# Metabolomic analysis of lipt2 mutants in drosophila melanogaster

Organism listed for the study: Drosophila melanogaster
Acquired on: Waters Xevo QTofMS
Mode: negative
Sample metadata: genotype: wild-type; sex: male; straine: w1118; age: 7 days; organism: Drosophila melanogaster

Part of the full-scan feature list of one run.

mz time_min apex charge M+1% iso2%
332.957 3.43 6.1e0 - - -
204.095 3.44 1.2e1 - - -
217.048 3.45 2.8e1 - - -
92.928 3.45 1.3e1 - - -
116.969 3.45 1.1e1 - - -
242.077 3.46 3.0e0 - - -
61.987 3.46 2.0e0 - - -
74.940 3.47 1.7e1 - - -
74.943 3.49 1.9e1 - - -
118.931 3.49 1.5e1 - - -
112.897 3.49 1.4e1 - - -
135.895 3.50 5.1e0 - - -
161.009 3.50 5.0e0 - - -
254.971 3.51 4.1e0 - - -
125.044 3.51 3.0e0 - - -
127.002 3.52 2.9e1 - - -
112.986 3.52 1.1e1 - - -
142.018 3.52 8.1e0 - - -
197.808 3.56 2.8e1 - - -
91.355 3.56 2.0e0 - - -
124.999 3.57 1.7e1 - - -
199.803 3.57 1.6e1 - - -
94.925 3.58 7.1e0 - - -
146.981 3.59 2.1e1 - - -
119.030 3.59 1.7e1 - - -
116.973 3.60 1.3e1 - - -
192.960 3.60 8.1e0 - - -
303.050 3.63 1.9e1 - - -
240.966 3.63 1.0e1 - - -
195.046 3.63 2.0e0 - - -
200.094 3.64 1.8e1 - - -
174.106 3.64 4.1e0 - - -
114.053 3.64 4.1e0 - - -
314.984 3.64 4.1e0 - - -
170.829 3.65 1.8e1 - - -
100.932 3.65 1.7e1 - - -
168.991 3.65 1.0e1 - - -
157.992 3.66 1.9e1 - - -
259.026 3.66 1.1e1 - - -
136.887 3.66 9.1e0 - - -
365.043 3.67 6.8e0 - - -
118.973 3.67 6.7e0 - - -
174.831 3.67 5.1e0 - - -
120.929 3.67 5.1e0 - - -
305.042 3.68 1.2e1 - - -
218.002 3.70 6.1e0 - - -
118.925 3.71 2.2e1 - - -
365.051 3.71 1.4e1 - - -
142.019 3.72 1.6e1 - - -
142.923 3.72 3.0e0 - - -
116.930 3.73 1.9e1 - - -
146.040 3.73 1.0e1 - - -
303.050 3.74 2.8e1 - - -
197.805 3.74 1.1e1 - - -
61.986 3.74 9.0e0 - - -
146.049 3.75 8.1e0 - - -
158.987 3.77 3.1e1 - - -
119.031 3.77 2.4e1 - - -
188.970 3.77 4.1e0 - - -
236.975 3.77 2.0e0 - - -
94.925 3.78 7.1e0 - - -
160.936 3.79 1.7e1 - - -
210.075 3.79 9.1e0 - - -
120.925 3.79 7.1e0 - - -
92.923 3.79 7.1e0 - - -
131.942 3.79 2.0e0 - - -
248.031 3.79 2.0e0 - - -
219.044 3.80 9.1e0 - - -
78.956 3.80 3.0e0 - - -
172.828 3.81 1.6e1 - - -
132.946 3.82 3.1e1 - - -
119.035 3.82 2.2e1 - - -
110.900 3.84 2.7e1 - - -
181.067 3.84 1.6e1 - - -
118.928 3.85 1.4e1 - - -
130.942 3.85 1.4e1 - - -
199.804 3.85 9.0e0 - - -
92.928 3.86 9.1e0 - - -
171.005 3.87 1.6e1 - - -
170.831 3.88 1.4e1 - - -
118.967 3.88 9.8e0 - - -
128.957 3.89 1.8e1 - - -
195.807 3.89 1.1e1 - - -
112.987 3.89 1.1e1 - - -
112.897 3.89 8.1e0 - - -
202.983 3.91 1.9e1 - - -
102.961 3.91 5.1e0 - - -
105.016 3.91 3.0e0 - - -
137.893 3.93 5.1e0 - - -
200.098 3.94 2.7e1 - - -
102.954 3.94 8.1e0 - - -
131.949 3.98 2.0e0 - - -
173.095 3.99 2.7e1 - - -
234.975 3.99 8.1e0 - - -
112.981 3.99 7.1e0 - - -
272.077 4.01 3.2e1 - - -
125.045 4.01 4.1e0 - - -
248.030 4.02 2.3e1 - - -
156.077 4.02 1.3e1 - - -
128.960 4.02 1.3e1 - - -
170.835 4.03 1.9e1 - - -
181.068 4.03 1.6e1 - - -
92.931 4.03 9.6e0 - - -
144.979 4.03 4.1e0 - - -
219.041 4.05 1.7e1 - - -
258.058 4.05 1.5e1 - - -
136.893 4.06 2.3e1 - - -
202.988 4.06 1.5e1 - - -
116.971 4.07 2.1e1 - - -
136.889 4.07 1.8e1 - - -
114.055 4.07 6.1e0 - - -
202.096 4.08 2.1e1 - - -
181.072 4.09 1.4e1 - - -
192.959 4.09 1.1e1 - - -
160.933 4.10 2.3e1 - - -
171.010 4.10 9.1e0 - - -
174.961 4.10 3.0e0 - - -
142.019 4.12 1.2e1 - - -
118.974 4.12 8.1e0 - - -
144.973 4.14 1.0e1 - - -
159.942 4.14 8.1e0 - - -
352.938 4.15 5.1e0 - - -
116.929 4.16 2.5e1 - - -
120.928 4.17 9.1e0 - - -
180.862 4.17 4.1e0 - - -
102.952 4.20 1.0e1 - - -
168.836 4.21 1.1e1 - - -
136.889 4.23 1.9e1 - - -
160.937 4.23 1.9e1 - - -
112.984 4.23 1.2e1 - - -
170.829 4.23 1.1e1 - - -
74.940 4.26 1.2e1 - - -
144.969 4.27 1.1e1 - - -
159.932 4.27 6.1e0 - - -
188.969 4.27 4.2e0 - - -
318.717 4.27 3.0e0 - - -
187.065 4.28 1.8e1 - - -
134.942 4.28 1.8e1 - - -
135.896 4.29 7.1e0 - - -
60.022 4.29 7.1e0 - - -
162.934 4.29 6.1e0 - - -
352.934 4.29 4.1e0 - - -
118.927 4.30 2.4e1 - - -
116.974 4.31 2.2e1 - - -
157.994 4.33 1.9e1 - - -
242.974 4.33 7.0e0 - - -
61.993 4.33 3.0e0 - - -
112.895 4.34 7.1e0 - - -
110.899 4.35 2.9e1 - - -
128.957 4.35 1.9e1 - - -
120.930 4.35 1.1e1 - - -
142.016 4.35 1.1e1 - - -
94.923 4.35 6.1e0 - - -
116.930 4.36 2.6e1 - - -
202.989 4.36 1.8e1 - - -
96.974 4.36 8.1e0 - - -
89.020 4.37 1.5e1 - - -
92.928 4.38 1.5e1 - - -
87.011 4.40 1.2e1 - - -
118.930 4.42 2.0e1 - - -
195.809 4.42 1.3e1 - - -
89.027 4.44 1.0e1 - - -
201.024 4.44 6.1e0 - - -
104.953 4.44 4.1e0 - - -
160.000 4.44 4.1e0 - - -
201.100 4.44 3.0e0 - - -
197.025 4.45 7.1e0 - - -
112.985 4.47 1.0e1 - - -
112.895 4.48 6.1e0 - - -
240.967 4.49 1.1e1 - - -
61.023 4.49 2.0e0 - - -
160.937 4.50 2.3e1 - - -
159.937 4.50 8.1e0 - - -
154.999 4.50 3.0e0 - - -
180.862 4.51 5.1e0 - - -
130.945 4.52 2.7e1 - - -
119.035 4.52 2.5e1 - - -
136.892 4.52 1.6e1 - - -
168.841 4.52 1.0e1 - - -
135.895 4.52 4.1e0 - - -
144.972 4.54 1.0e1 - - -
202.985 4.56 2.0e1 - - -
118.924 4.57 1.8e1 - - -
197.806 4.58 1.3e1 - - -
352.942 4.59 4.1e0 - - -
142.019 4.61 1.3e1 - - -
118.968 4.61 7.4e0 - - -
104.956 4.61 6.0e0 - - -
153.871 4.61 5.6e0 - - -
157.993 4.62 2.2e1 - - -
170.832 4.62 1.7e1 - - -
169.833 4.62 6.1e0 - - -
171.829 4.62 5.1e0 - - -
179.841 4.62 3.0e0 - - -
89.024 4.63 1.4e1 - - -
192.963 4.63 7.1e0 - - -
117.021 4.63 6.1e0 - - -
178.856 4.63 3.0e0 - - -
103.038 4.65 4.1e0 - - -
91.004 4.65 3.0e0 - - -
